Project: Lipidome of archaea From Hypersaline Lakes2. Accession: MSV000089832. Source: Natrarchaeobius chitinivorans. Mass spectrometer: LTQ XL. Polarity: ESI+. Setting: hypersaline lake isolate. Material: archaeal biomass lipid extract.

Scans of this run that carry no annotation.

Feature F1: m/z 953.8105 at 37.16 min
mz_array <- c(723.7509, 673.5173, 656.5093, 655.6228, 603.5599, 600.5279, 599.4741, 586.3716, 585.4058, 571.4551, 529.3687, 449.5421, 435.4032, 305.1422, 249.0871, 239.1620, 231.1466, 217.0688)
intensity_array <- c(16, 10, 4, 18, 8, 4, 27, 6, 39, 3, 43, 9, 5, 3, 100, 3, 14, 7)

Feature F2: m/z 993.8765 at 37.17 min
mz_array <- c(976.8582, 975.8101, 963.9141, 962.8663, 961.8715, 882.9395, 881.9180, 827.9177, 826.8671, 825.8117, 746.9243, 745.8518, 625.5764, 528.5065, 527.5295, 457.3931, 289.0537, 271.1510)
intensity_array <- c(39, 61, 5, 56, 100, 26, 45, 6, 52, 91, 33, 60, 6, 6, 19, 8, 12, 89)

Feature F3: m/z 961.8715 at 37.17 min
mz_array <- c(961.8644, 825.9677, 809.0443, 807.8126, 746.8948, 745.9609, 729.2265, 728.0063, 664.4909, 663.7139, 593.8973, 538.6584, 527.6072, 458.4454, 457.2974, 258.0268, 257.0767, 239.1313)
intensity_array <- c(100, 1, 1, 1, 5, 8, 1, 2, 2, 2, 2, 1, 9, 2, 3, 1, 17, 1)

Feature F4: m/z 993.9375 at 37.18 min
mz_array <- c(993.9272, 976.8112, 975.8891, 962.8113, 961.8509, 882.9576, 881.9456, 826.9693, 825.8337, 807.8069, 746.9505, 745.9206, 713.7144, 643.4133, 527.5801, 457.4805, 289.0568, 271.0368)
intensity_array <- c(100, 4, 12, 6, 28, 1, 13, 7, 25, 1, 3, 12, 1, 1, 3, 2, 2, 18)

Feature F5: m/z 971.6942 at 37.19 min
mz_array <- c(953.7979, 939.7473, 803.9455, 249.1422)
intensity_array <- c(100, 33, 3, 17)

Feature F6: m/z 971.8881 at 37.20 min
mz_array <- c(954.7378, 953.7941, 940.8032, 939.8157, 803.7223, 249.0103, 231.0785)
intensity_array <- c(26, 100, 12, 43, 3, 15, 3)

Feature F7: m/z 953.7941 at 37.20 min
mz_array <- c(673.5770, 656.6617, 655.6009, 603.3178, 599.5214, 586.5289, 585.3971, 530.4108, 529.3331, 505.5941, 449.4370, 435.4904, 427.4999, 357.1982, 281.2592, 249.1149, 230.9983, 217.0965)
intensity_array <- c(9, 6, 22, 13, 42, 11, 52, 4, 51, 5, 7, 4, 3, 4, 3, 100, 16, 4)

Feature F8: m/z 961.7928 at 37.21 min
mz_array <- c(746.9303, 746.0244, 727.6085, 595.6295, 593.2596, 527.6255, 458.5492, 457.2599, 295.0944, 257.0286)
intensity_array <- c(32, 100, 15, 8, 28, 96, 20, 38, 9, 75)

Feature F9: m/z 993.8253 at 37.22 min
mz_array <- c(976.8740, 975.8964, 962.8774, 961.8599, 900.9471, 899.8983, 883.0180, 881.8725, 826.9068, 825.7208, 807.8206, 746.9008, 745.8933, 528.4741, 527.5323, 457.3148, 289.0462, 271.0697)
intensity_array <- c(14, 56, 29, 84, 4, 5, 13, 40, 26, 100, 3, 17, 48, 3, 9, 3, 11, 64)

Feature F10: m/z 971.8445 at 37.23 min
mz_array <- c(954.6838, 953.7044, 939.7407, 803.6915, 529.4137, 249.1205)
intensity_array <- c(5, 100, 35, 3, 2, 14)

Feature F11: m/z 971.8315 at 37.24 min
mz_array <- c(954.7626, 953.7191, 940.7647, 939.7380, 803.7173, 249.1105, 231.0788)
intensity_array <- c(24, 100, 12, 43, 2, 16, 3)

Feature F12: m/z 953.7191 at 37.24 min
mz_array <- c(922.0808, 723.3668, 673.5939, 655.5721, 603.4775, 600.4029, 599.4813, 586.4187, 585.4575, 529.9805, 529.2976, 505.4725, 449.4102, 435.3018, 427.4738, 249.0584, 231.1275, 217.0383)
intensity_array <- c(3, 6, 11, 21, 7, 4, 33, 7, 46, 5, 36, 3, 4, 3, 7, 100, 13, 7)

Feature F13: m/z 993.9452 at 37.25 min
mz_array <- c(977.8901, 976.8171, 975.8889, 963.8298, 962.7949, 961.8636, 882.8907, 881.8501, 827.9904, 826.9021, 825.8133, 747.9807, 746.9245, 745.8841, 527.6232, 457.4199, 289.0290, 271.0262)
intensity_array <- c(5, 27, 49, 10, 45, 100, 31, 41, 7, 46, 91, 7, 32, 53, 23, 8, 15, 75)

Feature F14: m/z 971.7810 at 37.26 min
mz_array <- c(954.8282, 953.7704, 940.8841, 939.8687, 803.6797, 249.0083, 231.0257)
intensity_array <- c(7, 100, 5, 42, 3, 14, 3)

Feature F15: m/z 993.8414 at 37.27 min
mz_array <- c(976.8799, 975.8980, 962.8564, 961.7585, 899.9518, 882.9509, 881.8893, 826.8203, 825.8104, 807.9103, 746.9924, 745.9060, 713.6028, 625.4106, 527.5272, 457.4801, 289.0674, 270.9753)
intensity_array <- c(12, 47, 19, 100, 4, 14, 41, 22, 84, 5, 15, 53, 4, 4, 13, 5, 11, 56)

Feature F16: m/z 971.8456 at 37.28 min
mz_array <- c(954.7075, 953.7430, 940.8167, 939.7471, 803.7742, 249.1147, 231.1989)
intensity_array <- c(23, 100, 13, 43, 3, 16, 2)

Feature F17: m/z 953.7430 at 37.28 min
mz_array <- c(723.6556, 673.5551, 655.5916, 603.4356, 600.5521, 599.4733, 586.5944, 585.4730, 571.4575, 529.4015, 519.5847, 505.3964, 427.4860, 373.4109, 319.3945, 249.1069, 231.0769, 217.1244)
intensity_array <- c(4, 9, 29, 10, 4, 38, 7, 38, 3, 59, 5, 5, 4, 4, 5, 100, 18, 8)

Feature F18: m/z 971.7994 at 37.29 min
mz_array <- c(954.7896, 953.7261, 939.7324, 803.5756, 249.0165, 231.2210)
intensity_array <- c(6, 100, 40, 2, 14, 2)

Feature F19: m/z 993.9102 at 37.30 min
mz_array <- c(977.9730, 976.8637, 975.9081, 963.9009, 962.8369, 961.8203, 882.9399, 881.9234, 827.9368, 826.7820, 825.8384, 746.8410, 745.8279, 528.5671, 527.5250, 457.3718, 289.0756, 271.0302)
intensity_array <- c(7, 33, 53, 7, 51, 100, 32, 45, 8, 47, 96, 34, 53, 8, 17, 10, 15, 81)

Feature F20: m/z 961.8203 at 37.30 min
mz_array <- c(881.9025, 807.9074, 747.0165, 746.2344, 728.0560, 664.7641, 594.2513, 593.5833, 527.7930, 458.6533, 457.4547, 257.1356, 241.0455)
intensity_array <- c(7, 26, 27, 100, 4, 5, 7, 15, 23, 4, 24, 61, 4)

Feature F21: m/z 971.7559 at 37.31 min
mz_array <- c(953.6951, 939.7844, 803.6363, 249.1275, 231.0624)
intensity_array <- c(100, 37, 2, 13, 2)

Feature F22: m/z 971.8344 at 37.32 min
mz_array <- c(954.7329, 953.8041, 940.8170, 939.8096, 803.6915, 248.9747, 231.1235)
intensity_array <- c(20, 100, 9, 43, 3, 15, 2)

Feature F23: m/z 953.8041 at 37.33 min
mz_array <- c(723.6254, 673.6024, 655.4662, 641.6566, 603.3130, 600.4878, 599.4794, 586.5714, 585.4585, 529.3538, 519.5318, 449.4405, 435.5090, 357.1021, 337.4069, 319.2849, 249.0305, 230.9543)
intensity_array <- c(7, 7, 22, 4, 15, 5, 45, 8, 44, 33, 6, 8, 8, 5, 21, 4, 100, 17)

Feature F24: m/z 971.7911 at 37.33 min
mz_array <- c(953.6959, 939.6602, 803.7466, 249.0931, 230.9990)
intensity_array <- c(100, 48, 3, 15, 3)

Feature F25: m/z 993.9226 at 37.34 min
mz_array <- c(993.9119, 976.9028, 975.8332, 962.9448, 961.8746, 899.8496, 882.8834, 881.8954, 826.9231, 825.8541, 807.9086, 746.9208, 745.8401, 713.6642, 527.5333, 457.5040, 288.9849, 271.0390)
intensity_array <- c(100, 5, 18, 8, 28, 2, 3, 13, 7, 30, 2, 4, 18, 2, 3, 2, 3, 20)

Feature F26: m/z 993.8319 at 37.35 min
mz_array <- c(976.8466, 975.9520, 963.8779, 962.8433, 961.9007, 882.8909, 881.9107, 828.0069, 826.8790, 825.8419, 746.8931, 745.8469, 625.4644, 528.5860, 527.5593, 457.4210, 289.0616, 271.0288)
intensity_array <- c(32, 52, 5, 53, 100, 27, 45, 4, 44, 89, 26, 48, 4, 4, 15, 10, 15, 81)

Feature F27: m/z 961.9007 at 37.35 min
mz_array <- c(882.1375, 809.1920, 807.9550, 746.9658, 745.9382, 663.4908, 612.3505, 611.2903, 608.8502, 594.4422, 593.1505, 538.5143, 528.7156, 527.6599, 457.4062, 257.0197)
intensity_array <- c(4, 7, 10, 34, 100, 5, 13, 5, 4, 6, 6, 5, 10, 73, 22, 65)

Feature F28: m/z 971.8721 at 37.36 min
mz_array <- c(954.6697, 953.7083, 940.8925, 939.7138, 803.7879, 249.0997, 231.0204)
intensity_array <- c(27, 100, 11, 46, 4, 18, 3)

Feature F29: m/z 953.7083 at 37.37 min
mz_array <- c(723.6677, 673.3843, 656.5013, 655.4839, 603.4744, 600.4068, 599.4523, 586.6254, 585.5463, 571.4362, 529.3793, 435.4388, 357.2753, 355.1790, 253.1438, 249.1033, 231.0215, 217.1145)
intensity_array <- c(4, 7, 5, 22, 13, 6, 39, 5, 48, 4, 39, 7, 7, 5, 6, 100, 18, 7)

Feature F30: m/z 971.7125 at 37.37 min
mz_array <- c(954.6616, 953.7745, 940.8015, 939.7895, 803.6932, 249.1365, 231.1085)
intensity_array <- c(5, 100, 3, 38, 4, 17, 3)

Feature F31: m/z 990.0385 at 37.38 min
mz_array <- c(987.8395, 973.8008, 971.4332, 970.0068, 960.0993, 953.6428, 927.9656, 887.2153, 880.0963, 833.8928, 823.9130, 801.5826, 747.0048, 713.6251, 711.8784, 663.8364, 661.6594, 270.9344)
intensity_array <- c(43, 5, 25, 10, 11, 8, 11, 8, 7, 12, 25, 5, 6, 100, 7, 19, 9, 13)

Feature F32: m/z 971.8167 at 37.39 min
mz_array <- c(953.7409, 939.6895, 803.7878, 249.1726)
intensity_array <- c(100, 40, 5, 14)

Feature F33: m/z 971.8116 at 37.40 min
mz_array <- c(954.7082, 953.7264, 940.7939, 939.7290, 803.8409, 249.0200, 231.1140)
intensity_array <- c(24, 100, 12, 42, 3, 15, 2)

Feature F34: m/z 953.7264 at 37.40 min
mz_array <- c(723.6631, 673.5906, 656.2726, 655.5410, 603.5486, 599.4410, 586.5189, 585.4531, 530.4834, 529.3469, 519.6525, 505.6624, 435.4690, 373.2238, 337.3544, 249.0935, 231.0900, 217.0115)
intensity_array <- c(5, 11, 4, 22, 15, 49, 4, 55, 3, 39, 5, 5, 10, 4, 20, 100, 16, 10)

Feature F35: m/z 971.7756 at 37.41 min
mz_array <- c(954.6414, 953.7120, 940.7650, 939.6852, 249.1226, 231.0989)
intensity_array <- c(6, 100, 2, 44, 16, 2)

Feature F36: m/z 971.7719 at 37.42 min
mz_array <- c(953.7798, 939.8039, 803.8964, 249.0419, 231.0664)
intensity_array <- c(100, 42, 3, 11, 2)

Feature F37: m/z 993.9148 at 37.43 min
mz_array <- c(991.9684, 975.8873, 961.9475, 900.0003, 881.8527, 825.8561, 807.8723, 745.9188, 714.6506, 713.6105, 625.4876, 527.5717, 457.4240, 289.1239, 271.0449)
intensity_array <- c(2, 53, 100, 6, 47, 98, 2, 47, 2, 2, 4, 15, 6, 9, 57)

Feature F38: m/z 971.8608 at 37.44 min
mz_array <- c(954.7161, 953.7292, 940.7437, 939.7162, 803.7701, 249.0349, 231.1260)
intensity_array <- c(24, 100, 11, 48, 3, 17, 3)

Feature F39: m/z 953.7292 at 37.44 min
mz_array <- c(673.6343, 655.6149, 603.3658, 599.4793, 586.4974, 585.4974, 571.5903, 530.2802, 529.3561, 505.2946, 449.5340, 435.3166, 357.2820, 253.2766, 250.1125, 249.0768, 231.1061, 216.9672)
intensity_array <- c(10, 25, 16, 35, 8, 45, 5, 5, 43, 4, 4, 5, 4, 4, 4, 100, 18, 5)

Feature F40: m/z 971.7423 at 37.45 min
mz_array <- c(954.5962, 953.7099, 940.8015, 939.7497, 803.7350, 249.1028, 230.9854)
intensity_array <- c(7, 100, 3, 47, 3, 18, 2)

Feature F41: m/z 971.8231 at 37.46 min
mz_array <- c(953.7818, 939.7693, 803.7813, 249.0872, 231.1187)
intensity_array <- c(100, 51, 3, 16, 3)

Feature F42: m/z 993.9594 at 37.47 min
mz_array <- c(976.8647, 975.8577, 962.8914, 961.8952, 900.0757, 883.0206, 881.8604, 826.8262, 825.8712, 807.8720, 746.8548, 745.9034, 625.5684, 528.7079, 527.5170, 457.5090, 289.1591, 271.0547)
intensity_array <- c(10, 62, 26, 100, 6, 14, 45, 18, 100, 4, 10, 55, 6, 3, 10, 8, 14, 58)

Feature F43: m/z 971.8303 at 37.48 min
mz_array <- c(954.6741, 953.7106, 940.7100, 939.7775, 803.6885, 249.1541, 231.0970)
intensity_array <- c(33, 100, 14, 43, 2, 16, 2)

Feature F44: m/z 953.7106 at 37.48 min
mz_array <- c(673.5141, 656.7549, 655.6329, 641.4464, 603.3817, 600.4849, 599.4122, 586.5211, 585.4473, 571.4522, 529.4492, 505.5774, 449.4516, 435.4805, 408.4836, 249.0677, 231.0150, 216.9905)
intensity_array <- c(10, 4, 21, 4, 12, 4, 41, 5, 60, 4, 48, 4, 7, 5, 4, 100, 20, 6)

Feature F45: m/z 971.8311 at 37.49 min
mz_array <- c(954.7817, 953.6650, 940.8960, 939.7310, 803.7697, 249.0944, 231.0866)
intensity_array <- c(7, 100, 3, 43, 3, 14, 2)

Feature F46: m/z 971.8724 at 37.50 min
mz_array <- c(953.8454, 953.1636, 939.7559, 803.6932, 249.0156)
intensity_array <- c(100, 5, 45, 3, 14)

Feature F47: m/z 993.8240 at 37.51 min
mz_array <- c(991.9561, 976.9467, 975.8063, 962.8879, 961.7927, 900.0051, 882.9344, 881.9595, 827.0102, 825.8795, 746.9775, 745.9174, 713.7090, 695.4504, 625.4583, 527.5490, 289.1129, 271.0019)
intensity_array <- c(4, 11, 50, 33, 100, 4, 10, 42, 20, 95, 13, 58, 3, 3, 5, 13, 10, 66)

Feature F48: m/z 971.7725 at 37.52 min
mz_array <- c(954.7803, 953.7382, 940.7962, 939.7625, 803.7194, 249.0254, 231.0357)
intensity_array <- c(19, 100, 9, 45, 3, 15, 2)

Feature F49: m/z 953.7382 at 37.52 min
mz_array <- c(673.5783, 655.5905, 603.4134, 600.5465, 599.4237, 586.4529, 585.3482, 571.4761, 529.4081, 519.6132, 491.5369, 357.1732, 338.2870, 337.3769, 249.1047, 231.0197, 225.0424, 216.9555)
intensity_array <- c(9, 25, 10, 3, 43, 3, 33, 4, 58, 3, 5, 6, 2, 24, 100, 21, 4, 7)

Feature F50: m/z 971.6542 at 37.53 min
mz_array <- c(953.6581, 939.7405, 803.8442, 249.1805)
intensity_array <- c(100, 43, 5, 15)

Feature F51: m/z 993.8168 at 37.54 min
mz_array <- c(991.9101, 976.9623, 975.8864, 962.9055, 961.8340, 900.0029, 882.9492, 881.7952, 826.9687, 825.9089, 747.0405, 745.9311, 713.7055, 643.5323, 625.4639, 527.4609, 289.1618, 271.0977)
intensity_array <- c(3, 12, 54, 20, 89, 5, 16, 44, 18, 100, 10, 46, 2, 4, 8, 12, 9, 57)

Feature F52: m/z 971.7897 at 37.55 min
mz_array <- c(954.8033, 953.7097, 940.8169, 939.8067, 249.1350, 231.1447)
intensity_array <- c(18, 100, 9, 47, 18, 3)

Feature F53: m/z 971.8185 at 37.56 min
mz_array <- c(954.7183, 953.7177, 940.7522, 939.7578, 803.8117, 249.1048, 231.0189)
intensity_array <- c(20, 100, 9, 44, 2, 17, 2)

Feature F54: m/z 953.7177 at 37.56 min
mz_array <- c(723.4734, 673.3703, 655.5897, 603.4471, 599.5721, 598.9443, 586.3587, 585.4169, 571.4205, 530.4690, 529.4432, 519.5081, 491.3851, 449.4258, 435.5132, 249.0479, 231.1649, 217.1356)
intensity_array <- c(5, 8, 20, 18, 43, 7, 5, 60, 4, 4, 49, 6, 4, 3, 3, 100, 20, 6)

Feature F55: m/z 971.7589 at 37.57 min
mz_array <- c(954.8303, 953.7413, 940.7363, 939.8032, 803.7596, 249.1244, 231.1152)
intensity_array <- c(9, 100, 3, 43, 5, 14, 3)

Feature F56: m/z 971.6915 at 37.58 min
mz_array <- c(953.7112, 939.7122, 803.6965, 249.0323, 231.1030)
intensity_array <- c(100, 47, 2, 14, 2)

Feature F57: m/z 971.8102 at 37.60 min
mz_array <- c(954.7063, 953.6834, 940.8367, 939.7642, 803.8826, 249.1853, 231.0860)
intensity_array <- c(23, 100, 10, 42, 4, 16, 2)

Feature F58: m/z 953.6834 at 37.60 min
mz_array <- c(723.7036, 673.6111, 655.4673, 641.4156, 603.3799, 600.6667, 599.4986, 586.5962, 585.4504, 529.3327, 519.5616, 449.3954, 435.4387, 339.1605, 337.3303, 248.9978, 230.9649, 217.0950)
intensity_array <- c(4, 14, 22, 3, 15, 8, 58, 5, 62, 52, 5, 10, 5, 4, 18, 100, 24, 6)

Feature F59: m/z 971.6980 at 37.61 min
mz_array <- c(954.5726, 953.6777, 939.7047, 803.8400, 249.0544)
intensity_array <- c(4, 100, 40, 3, 16)

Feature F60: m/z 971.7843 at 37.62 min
mz_array <- c(953.7795, 939.7749, 803.6682, 249.0063)
intensity_array <- c(100, 50, 4, 15)

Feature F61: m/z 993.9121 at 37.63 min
mz_array <- c(991.8721, 976.9338, 975.8723, 962.8533, 961.7917, 900.9458, 882.8870, 881.8633, 826.8924, 825.9225, 807.7987, 746.9033, 745.9193, 695.7368, 527.4826, 457.5010, 289.1475, 271.1284)
intensity_array <- c(6, 11, 48, 26, 100, 4, 8, 39, 26, 77, 3, 11, 44, 3, 17, 4, 11, 66)

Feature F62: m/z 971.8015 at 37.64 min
mz_array <- c(954.7647, 953.8044, 940.8558, 939.8266, 803.6970, 249.0610, 231.0644)
intensity_array <- c(19, 100, 8, 43, 3, 16, 3)

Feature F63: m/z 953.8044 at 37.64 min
mz_array <- c(723.6019, 706.0888, 673.6376, 655.5150, 603.4024, 599.4324, 586.5576, 585.4686, 571.5595, 529.2897, 505.4728, 449.3922, 435.3360, 339.3135, 249.0662, 231.1022, 217.0749, 211.0474)
intensity_array <- c(4, 3, 11, 37, 16, 45, 4, 50, 5, 47, 4, 6, 11, 3, 100, 21, 7, 4)

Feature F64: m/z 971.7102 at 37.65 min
mz_array <- c(953.7630, 939.7427, 803.8270, 249.0467, 231.1928)
intensity_array <- c(100, 46, 3, 16, 4)

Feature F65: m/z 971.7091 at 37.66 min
mz_array <- c(954.8250, 953.6724, 940.6765, 939.7554, 803.8361, 249.1184)
intensity_array <- c(19, 100, 7, 47, 3, 15)

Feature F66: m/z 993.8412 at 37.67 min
mz_array <- c(991.7798, 977.0143, 975.8992, 962.9954, 961.8466, 899.8775, 882.9382, 881.9407, 826.8405, 825.8199, 746.9755, 745.9017, 713.6383, 643.4903, 527.4019, 457.4745, 289.0531, 271.0836)
intensity_array <- c(8, 12, 50, 20, 100, 7, 9, 48, 29, 93, 13, 39, 4, 4, 16, 13, 17, 62)

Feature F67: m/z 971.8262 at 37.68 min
mz_array <- c(954.7165, 953.8210, 940.9021, 939.7778, 803.7988, 249.0205, 231.0678)
intensity_array <- c(22, 100, 10, 44, 4, 16, 3)

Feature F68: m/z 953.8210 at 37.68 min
mz_array <- c(673.5955, 655.5131, 603.3795, 600.5744, 599.4857, 586.6807, 585.5141, 571.3677, 529.2844, 449.4839, 427.7000, 407.6513, 357.3200, 339.2607, 248.9913, 231.0779, 217.0108, 197.2166)
intensity_array <- c(12, 22, 11, 3, 49, 6, 48, 5, 45, 5, 3, 19, 4, 3, 100, 18, 5, 3)

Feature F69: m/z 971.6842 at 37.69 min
mz_array <- c(954.8489, 953.7212, 940.8832, 939.7012, 859.5469, 803.8591, 249.1171, 231.1751)
intensity_array <- c(5, 100, 2, 52, 3, 4, 16, 2)

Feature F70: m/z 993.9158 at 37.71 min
mz_array <- c(993.9153, 991.8415, 976.8644, 975.8373, 962.8909, 961.7744, 882.9100, 881.9977, 826.8773, 825.8682, 746.8214, 745.9042, 643.5894, 625.5167, 527.5725, 457.5579, 289.0973, 271.1016)
intensity_array <- c(100, 2, 5, 14, 7, 27, 5, 13, 7, 28, 3, 17, 2, 1, 4, 3, 2, 20)

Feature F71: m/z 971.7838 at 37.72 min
mz_array <- c(954.7293, 953.7570, 940.7605, 939.7470, 803.7209, 249.0202, 231.1273)
intensity_array <- c(18, 100, 7, 46, 3, 15, 2)

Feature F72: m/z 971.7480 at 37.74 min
mz_array <- c(953.6787, 939.6956, 803.6996, 249.0195, 231.0455)
intensity_array <- c(100, 40, 4, 13, 3)

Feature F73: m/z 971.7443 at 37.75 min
mz_array <- c(954.7844, 953.7268, 940.8338, 939.7042, 803.7827, 249.0635, 231.1401)
intensity_array <- c(19, 100, 8, 44, 3, 14, 2)

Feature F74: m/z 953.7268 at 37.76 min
mz_array <- c(673.6016, 656.4244, 655.4661, 603.3813, 599.3998, 585.4828, 571.5223, 529.3305, 449.3254, 435.2374, 389.4628, 357.2957, 355.2113, 319.3622, 253.1249, 249.1107, 231.1120, 217.0789)
intensity_array <- c(15, 4, 32, 15, 48, 46, 9, 64, 7, 7, 10, 6, 6, 6, 5, 100, 22, 5)
